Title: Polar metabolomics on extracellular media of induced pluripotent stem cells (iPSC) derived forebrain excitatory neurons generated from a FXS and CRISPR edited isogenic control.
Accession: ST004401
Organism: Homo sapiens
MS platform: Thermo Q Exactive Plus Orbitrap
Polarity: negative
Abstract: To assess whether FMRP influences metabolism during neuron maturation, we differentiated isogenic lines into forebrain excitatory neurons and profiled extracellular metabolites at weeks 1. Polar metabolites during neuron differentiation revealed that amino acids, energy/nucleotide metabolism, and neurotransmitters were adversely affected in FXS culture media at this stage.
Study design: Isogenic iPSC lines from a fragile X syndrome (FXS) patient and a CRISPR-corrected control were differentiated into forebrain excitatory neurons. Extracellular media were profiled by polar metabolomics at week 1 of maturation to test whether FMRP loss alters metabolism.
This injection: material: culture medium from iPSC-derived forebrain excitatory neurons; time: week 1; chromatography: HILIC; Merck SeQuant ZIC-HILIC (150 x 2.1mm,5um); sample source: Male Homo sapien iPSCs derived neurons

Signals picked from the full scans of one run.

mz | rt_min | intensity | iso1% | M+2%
72.992 | 13.02 | 3.8e4 | - | -
187.073 | 13.02 | 3.6e4 | - | -
197.057 | 13.02 | 3.1e4 | - | -
123.038 | 13.02 | 3.0e4 | - | -
94.003 | 13.05 | 1.0e5 | - | -
176.065 | 13.05 | 3.3e4 | - | -
93.045 | 13.05 | 3.1e4 | - | -
117.020 | 13.07 | 1.2e5 | - | -
190.062 | 13.07 | 5.4e4 | - | -
165.041 | 13.07 | 4.7e4 | - | -
188.093 | 13.07 | 4.4e4 | - | -
213.186 | 13.07 | 3.5e4 | - | -
122.071 | 13.07 | 3.3e4 | - | -
110.071 | 13.07 | 3.0e4 | - | -
154.946 | 13.09 | 1.3e5 | - | -
128.071 | 13.09 | 4.1e4 | - | -
186.041 | 13.09 | 3.7e4 | - | -
160.070 | 13.09 | 3.6e4 | - | -
201.089 | 13.09 | 3.3e4 | - | -
193.035 | 13.12 | 8.6e4 | - | -
341.192 | 13.12 | 4.8e4 | - | -
125.899 | 13.12 | 4.2e4 | - | -
200.173 | 13.12 | 4.0e4 | - | -
239.040 | 13.12 | 3.8e4 | - | -
156.066 | 13.12 | 3.7e4 | - | -
269.055 | 13.12 | 3.5e4 | - | -
241.092 | 13.12 | 3.4e4 | - | -
115.050 | 13.12 | 3.2e4 | - | -
295.034 | 13.12 | 3.2e4 | - | -
170.081 | 13.12 | 3.0e4 | - | -
132.085 | 13.14 | 6.6e4 | - | -
163.039 | 13.14 | 3.2e4 | - | -
369.198 | 13.15 | 2.6e5 | - | -
258.082 | 13.15 | 1.6e5 | - | -
178.059 | 13.17 | 1.4e5 | - | -
156.077 | 13.17 | 1.3e5 | - | -
213.084 | 13.17 | 8.3e4 | - | -
174.101 | 13.17 | 6.9e4 | - | -
253.077 | 13.17 | 6.9e4 | - | -
155.065 | 13.17 | 4.2e4 | - | -
167.107 | 13.17 | 3.6e4 | - | -
391.180 | 13.17 | 5.9e4 | 12 | -
179.124 | 13.19 | 1.4e5 | - | -
263.125 | 13.19 | 1.1e5 | 11 | -
370.202 | 13.19 | 5.3e4 | 7 | -
384.193 | 13.19 | 4.1e4 | - | -
211.097 | 13.19 | 3.3e4 | - | -
407.145 | 13.19 | 3.2e4 | - | -
293.063 | 13.21 | 5.4e4 | - | -
347.216 | 13.21 | 3.6e4 | 8 | -
141.066 | 13.21 | 3.1e4 | - | -
235.079 | 13.24 | 1.2e5 | - | -
105.935 | 13.24 | 1.0e5 | - | -
229.062 | 13.24 | 8.7e4 | - | -
335.027 | 13.24 | 3.1e4 | - | -
107.933 | 13.26 | 5.2e4 | - | -
151.039 | 13.26 | 3.6e4 | - | -
406.903 | 13.26 | 3.6e4 | 12 | -
96.959 | 13.26 | 3.3e4 | - | -
215.093 | 13.29 | 4.2e4 | - | -
125.899 | 13.29 | 4.1e4 | - | -
180.077 | 13.29 | 4.0e4 | - | -
301.051 | 13.31 | 6.1e4 | - | -
104.024 | 13.31 | 5.6e4 | - | -
115.050 | 13.31 | 3.5e4 | - | -
126.019 | 13.31 | 3.1e4 | - | -
125.899 | 13.36 | 4.5e4 | - | -
110.071 | 13.36 | 3.0e4 | - | -
74.992 | 13.43 | 1.6e5 | - | -
94.003 | 13.43 | 1.4e5 | - | -
187.073 | 13.43 | 3.7e4 | - | -
134.046 | 13.46 | 2.3e5 | - | -
108.032 | 13.46 | 4.2e4 | - | -
282.111 | 13.46 | 4.1e4 | - | -
174.041 | 13.46 | 4.0e4 | - | -
172.070 | 13.46 | 3.6e4 | - | -
218.104 | 13.46 | 3.6e4 | - | -
96.959 | 13.46 | 3.5e4 | - | -
231.088 | 13.46 | 3.4e4 | - | -
197.057 | 13.46 | 3.1e4 | - | -
280.096 | 13.46 | 3.0e4 | - | -
155.045 | 13.48 | 3.0e4 | - | -
219.175 | 13.50 | 3.2e4 | - | -
197.083 | 13.50 | 3.0e4 | - | -
122.071 | 13.53 | 3.3e4 | - | -
134.046 | 13.55 | 2.5e5 | - | -
100.003 | 13.58 | 5.8e4 | - | -
118.004 | 13.58 | 4.6e4 | - | -
97.003 | 13.58 | 4.5e4 | - | -
119.035 | 13.58 | 4.0e4 | - | -
199.133 | 13.58 | 3.4e4 | - | -
189.041 | 13.58 | 3.1e4 | - | -
165.019 | 13.60 | 3.1e4 | - | -
177.077 | 13.65 | 2.2e5 | - | -
117.019 | 13.65 | 1.3e5 | - | -
225.089 | 13.65 | 1.2e5 | - | -
134.071 | 13.65 | 1.1e5 | - | -
161.082 | 13.65 | 1.1e5 | - | -
226.073 | 13.65 | 8.2e4 | 3 | -
199.073 | 13.65 | 7.8e4 | - | -
240.089 | 13.65 | 5.8e4 | - | -
94.040 | 13.65 | 5.7e4 | - | -
153.030 | 13.65 | 5.6e4 | - | -
207.088 | 13.65 | 5.3e4 | - | -
215.093 | 13.65 | 5.3e4 | - | -
112.050 | 13.65 | 5.2e4 | - | -
144.019 | 13.65 | 4.2e4 | - | -
187.073 | 13.65 | 4.2e4 | - | -
227.106 | 13.65 | 4.2e4 | - | -
168.077 | 13.65 | 3.9e4 | - | -
220.084 | 13.65 | 3.9e4 | - | -
282.111 | 13.65 | 3.8e4 | - | -
164.065 | 13.65 | 3.7e4 | - | -
72.992 | 13.65 | 3.6e4 | - | -
218.104 | 13.65 | 3.5e4 | - | -
231.100 | 13.65 | 3.4e4 | - | -
215.057 | 13.65 | 3.4e4 | - | -
229.073 | 13.65 | 3.3e4 | - | -
258.100 | 13.65 | 3.3e4 | - | -
221.068 | 13.65 | 3.3e4 | - | -
160.892 | 13.65 | 3.0e4 | - | -
115.050 | 13.67 | 3.8e4 | - | -
271.095 | 13.67 | 3.5e4 | - | -
131.043 | 13.67 | 3.2e4 | - | -
122.054 | 13.67 | 3.1e4 | - | -
112.936 | 13.70 | 5.4e4 | - | -
74.992 | 13.75 | 1.8e5 | - | -
151.075 | 13.75 | 4.7e4 | - | -
125.899 | 13.75 | 3.6e4 | - | -
159.893 | 13.75 | 3.0e4 | - | -
112.984 | 13.75 | 3.0e4 | - | -
136.949 | 13.77 | 3.3e4 | - | -
187.073 | 13.77 | 3.2e4 | - | -
192.919 | 13.79 | 3.4e4 | - | -
156.894 | 13.79 | 3.0e4 | - | -
83.013 | 13.84 | 3.4e4 | - | -
218.104 | 13.87 | 3.1e4 | - | -
119.034 | 13.87 | 3.0e4 | - | -
213.186 | 13.89 | 3.6e4 | - | -
197.057 | 13.89 | 3.4e4 | - | -
207.088 | 13.89 | 3.2e4 | - | -
186.067 | 13.89 | 3.0e4 | - | -
169.051 | 13.91 | 7.3e4 | - | -
144.066 | 13.91 | 3.8e4 | - | -
215.068 | 13.91 | 3.3e4 | - | -
232.084 | 13.99 | 6.1e4 | - | -
84.019 | 13.99 | 4.1e4 | - | -
132.983 | 13.99 | 3.9e4 | - | -
220.101 | 13.99 | 3.3e4 | - | -
271.095 | 13.99 | 3.1e4 | - | -
72.008 | 14.01 | 3.5e4 | - | -
174.041 | 14.08 | 3.9e4 | - | -
75.993 | 14.08 | 3.6e4 | - | -
165.018 | 14.11 | 3.3e4 | - | -
238.073 | 14.13 | 4.9e4 | - | -
107.024 | 14.16 | 2.3e5 | - | -
187.073 | 14.16 | 3.7e4 | - | -
185.118 | 14.16 | 3.4e4 | - | -
156.066 | 14.16 | 3.3e4 | - | -
116.923 | 14.18 | 3.2e4 | - | -
140.977 | 14.21 | 3.1e4 | - | -
136.039 | 14.21 | 3.0e4 | - | -
176.941 | 14.23 | 3.7e4 | - | -
254.105 | 14.23 | 3.6e4 | - | -
155.045 | 14.23 | 3.1e4 | - | -
264.101 | 14.23 | 3.1e4 | - | -
134.046 | 14.25 | 2.6e5 | - | -
200.173 | 14.25 | 4.0e4 | - | -
93.000 | 14.25 | 3.2e4 | - | -
201.078 | 14.28 | 1.6e5 | - | -
108.038 | 14.28 | 1.2e5 | - | -
183.067 | 14.28 | 1.2e5 | - | -
199.062 | 14.28 | 1.0e5 | - | -
237.089 | 14.28 | 9.2e4 | - | -
199.073 | 14.28 | 7.3e4 | - | -
240.089 | 14.28 | 7.2e4 | - | -
165.077 | 14.28 | 6.5e4 | - | -
239.105 | 14.28 | 6.3e4 | - | -
246.100 | 14.28 | 6.2e4 | - | -
224.094 | 14.28 | 6.0e4 | - | -
218.104 | 14.28 | 4.8e4 | - | -
123.030 | 14.28 | 4.8e4 | - | -
229.073 | 14.28 | 4.4e4 | - | -
231.089 | 14.28 | 4.0e4 | - | -
217.084 | 14.28 | 3.9e4 | - | -
192.077 | 14.28 | 3.8e4 | - | -
259.095 | 14.28 | 3.6e4 | - | -
222.078 | 14.28 | 3.6e4 | - | -
285.111 | 14.28 | 3.5e4 | - | -
167.045 | 14.28 | 3.5e4 | - | -
294.111 | 14.28 | 3.4e4 | - | -
164.065 | 14.28 | 3.4e4 | - | -
242.068 | 14.28 | 3.3e4 | - | -
211.097 | 14.28 | 3.3e4 | - | -
187.098 | 14.28 | 3.2e4 | - | -
188.082 | 14.28 | 3.2e4 | - | -
227.106 | 14.28 | 3.2e4 | - | -
187.062 | 14.30 | 2.6e5 | - | -
93.008 | 14.30 | 2.5e5 | - | -
160.051 | 14.30 | 2.3e5 | - | -
